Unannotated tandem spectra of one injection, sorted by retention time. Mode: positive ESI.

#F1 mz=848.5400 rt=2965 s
[m=221.9026 i=100.0, m=564.3353 i=3.0, m=603.7164 i=12.5, m=604.5787 i=55.2, m=627.5864 i=17.2, m=649.5337 i=77.0, m=650.4553 i=2.0, m=747.4996 i=79.0, m=789.6031 i=2.7, m=829.9033 i=2.6, m=830.7305 i=5.8]

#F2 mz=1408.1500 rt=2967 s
[m=686.7169 i=2.4, m=703.6172 i=59.8, m=704.6249 i=100.0, m=705.6183 i=54.9, m=718.7191 i=4.2, m=719.7479 i=2.9, m=886.7086 i=28.1, m=887.7185 i=68.5, m=888.6914 i=54.0]

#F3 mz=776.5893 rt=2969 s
[m=184.0378 i=76.3, m=371.2092 i=4.6, m=385.3163 i=12.4, m=392.2958 i=19.3, m=393.2245 i=4.2, m=496.5955 i=6.4, m=497.4609 i=9.1, m=498.4442 i=4.9, m=504.5544 i=3.8, m=551.2152 i=5.9, m=577.5828 i=4.5, m=591.6090 i=27.8, m=593.7062 i=11.7, m=600.5394 i=3.4, m=627.7583 i=3.8, m=635.6096 i=100.0, m=650.7953 i=4.6, m=652.6089 i=10.0, m=653.6427 i=4.1, m=662.5636 i=3.2, m=695.7177 i=5.3, m=697.5111 i=5.4, m=715.7338 i=3.4, m=717.4594 i=49.2, m=718.6095 i=70.4, m=726.8961 i=3.2, m=731.5967 i=6.7, m=732.6945 i=4.0, m=733.6012 i=8.1, m=741.0355 i=17.8, m=741.8828 i=6.6, m=746.8253 i=3.4, m=758.0693 i=14.0, m=758.7065 i=72.5, m=759.7721 i=18.7, m=767.7031 i=3.4]

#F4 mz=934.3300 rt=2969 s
[m=287.0518 i=12.2, m=288.9462 i=7.2, m=351.2566 i=10.0, m=361.3485 i=7.2, m=463.1879 i=8.7, m=478.3863 i=9.4, m=593.7421 i=11.4, m=600.0270 i=9.5, m=606.3576 i=8.4, m=616.6904 i=7.5, m=619.8031 i=6.2, m=629.5780 i=6.1, m=630.4585 i=13.9, m=639.6282 i=6.3, m=656.8383 i=7.5, m=673.6275 i=6.1, m=674.6479 i=39.9, m=746.6161 i=9.1, m=751.6565 i=9.2, m=813.8827 i=7.3, m=817.7253 i=12.7, m=847.6725 i=7.2, m=854.1053 i=7.5, m=856.8068 i=8.2, m=872.7194 i=7.8, m=873.7731 i=8.7, m=874.5587 i=15.7, m=875.4987 i=8.0, m=876.5477 i=14.2, m=887.8982 i=10.6, m=890.6636 i=9.5, m=900.8396 i=11.0, m=906.1389 i=6.3, m=916.1401 i=27.7, m=916.8657 i=100.0, m=917.7179 i=7.8]

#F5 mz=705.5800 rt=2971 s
[m=124.9998 i=2.7, m=184.0731 i=100.0, m=185.0768 i=26.7, m=186.0776 i=11.7]

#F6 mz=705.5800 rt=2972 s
[m=184.0112 i=100.0, m=184.9988 i=33.1, m=185.9634 i=13.3, m=687.5668 i=19.2]

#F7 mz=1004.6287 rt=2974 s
[m=361.1570 i=16.2, m=371.4344 i=11.7, m=395.1586 i=10.3, m=505.3466 i=16.7, m=513.7368 i=10.0, m=543.3475 i=9.7, m=562.1399 i=12.5, m=609.5725 i=12.5, m=613.5519 i=14.4, m=618.2947 i=10.0, m=665.7064 i=16.1, m=675.6223 i=10.5, m=725.4344 i=14.3, m=742.3268 i=10.6, m=745.7261 i=15.1, m=758.7188 i=9.9, m=764.3163 i=10.7, m=788.5883 i=11.2, m=846.6022 i=10.9, m=850.6523 i=15.5, m=905.8882 i=12.2, m=910.5007 i=10.2, m=916.6429 i=15.2, m=923.7531 i=19.7, m=924.9036 i=9.7, m=926.5067 i=10.8, m=942.0190 i=18.4, m=944.8146 i=30.9, m=946.4708 i=14.0, m=947.0834 i=12.7, m=948.8247 i=14.4, m=958.7462 i=15.7, m=960.9105 i=16.4, m=966.4202 i=14.9, m=986.7787 i=100.0, m=987.7336 i=34.9]

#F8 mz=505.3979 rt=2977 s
[m=125.1237 i=6.2, m=137.0995 i=5.9, m=161.1786 i=6.2, m=184.0370 i=23.7, m=281.0815 i=23.8, m=282.1996 i=13.0, m=283.0589 i=20.9, m=283.9942 i=10.3, m=308.1961 i=6.6, m=365.3990 i=8.2, m=373.3427 i=6.0, m=382.2037 i=6.0, m=385.2837 i=9.5, m=405.3201 i=6.3, m=416.1873 i=8.7, m=417.2506 i=23.2, m=418.1861 i=8.2, m=424.3711 i=10.0, m=431.0994 i=18.2, m=442.4412 i=8.4, m=445.3668 i=20.3, m=446.2716 i=10.8, m=447.4067 i=20.6, m=449.4546 i=6.9, m=459.3825 i=18.3, m=460.4349 i=85.9, m=461.3474 i=10.2, m=463.4445 i=9.3, m=469.5263 i=17.3, m=470.3094 i=13.0, m=474.4523 i=9.5, m=487.4190 i=100.0, m=488.3815 i=29.2, m=489.1815 i=16.9, m=494.1310 i=12.9, m=497.5122 i=9.9]

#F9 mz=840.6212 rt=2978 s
[m=183.9825 i=21.0, m=544.3529 i=2.5, m=570.3394 i=4.7, m=654.7483 i=4.0, m=655.6133 i=100.0, m=656.5211 i=2.4, m=781.6805 i=3.6, m=782.6068 i=32.8, m=808.6796 i=2.7, m=822.6787 i=6.3]

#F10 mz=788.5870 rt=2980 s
[m=183.9938 i=36.3, m=184.8959 i=2.4, m=402.3835 i=2.1, m=602.9781 i=3.3, m=603.6010 i=100.0, m=604.4927 i=3.8, m=647.5568 i=48.6, m=648.4886 i=2.6, m=729.5565 i=11.9, m=730.5729 i=8.2, m=745.6560 i=2.9, m=752.8005 i=2.4, m=769.7798 i=3.7, m=770.6812 i=15.3, m=771.6414 i=2.6]

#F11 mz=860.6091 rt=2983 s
[m=95.0852 i=5.8, m=109.1002 i=4.0, m=120.9660 i=13.2, m=135.0761 i=4.0, m=141.1254 i=3.8, m=147.8373 i=3.8, m=150.8788 i=4.3, m=175.8502 i=4.4, m=184.0731 i=100.0, m=185.0764 i=6.7, m=207.9979 i=61.4, m=216.7496 i=3.7, m=283.0182 i=8.6, m=300.7809 i=4.0, m=359.0349 i=4.6, m=535.6927 i=4.2, m=556.0217 i=3.8, m=569.3764 i=4.1, m=570.6634 i=3.9, m=603.5267 i=8.4, m=635.8302 i=3.9, m=653.5442 i=9.1, m=675.5294 i=16.3]

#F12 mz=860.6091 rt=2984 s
[m=184.0498 i=4.9, m=208.0219 i=8.7, m=258.0040 i=36.0, m=282.9893 i=4.4, m=365.2730 i=4.0, m=414.3333 i=6.7, m=415.8226 i=6.2, m=476.3501 i=5.9, m=563.6741 i=4.3, m=600.8754 i=4.4, m=603.5807 i=31.6, m=653.5991 i=15.6, m=674.7015 i=9.7, m=675.5500 i=100.0, m=736.5027 i=5.4, m=743.7117 i=5.4, m=752.3422 i=4.2, m=759.0004 i=5.3, m=759.6276 i=18.8, m=762.6333 i=8.0, m=765.5858 i=4.5, m=772.5887 i=5.3, m=773.5411 i=33.3, m=778.6461 i=8.7, m=784.7437 i=6.7, m=797.7716 i=5.4, m=800.5442 i=14.7, m=801.6444 i=6.7, m=802.6017 i=12.8, m=815.6630 i=8.5, m=821.5681 i=4.5, m=824.6309 i=17.1, m=828.5629 i=6.1, m=842.0780 i=16.3, m=842.7001 i=72.5, m=843.6879 i=11.9]

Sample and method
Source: Mus musculus
MS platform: LTQ Orbitrap Velos
Study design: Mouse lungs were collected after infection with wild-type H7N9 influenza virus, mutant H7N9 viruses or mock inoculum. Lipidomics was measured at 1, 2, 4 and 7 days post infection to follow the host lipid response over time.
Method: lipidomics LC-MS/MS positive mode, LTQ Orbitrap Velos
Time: 1 days
Material: lung
Project: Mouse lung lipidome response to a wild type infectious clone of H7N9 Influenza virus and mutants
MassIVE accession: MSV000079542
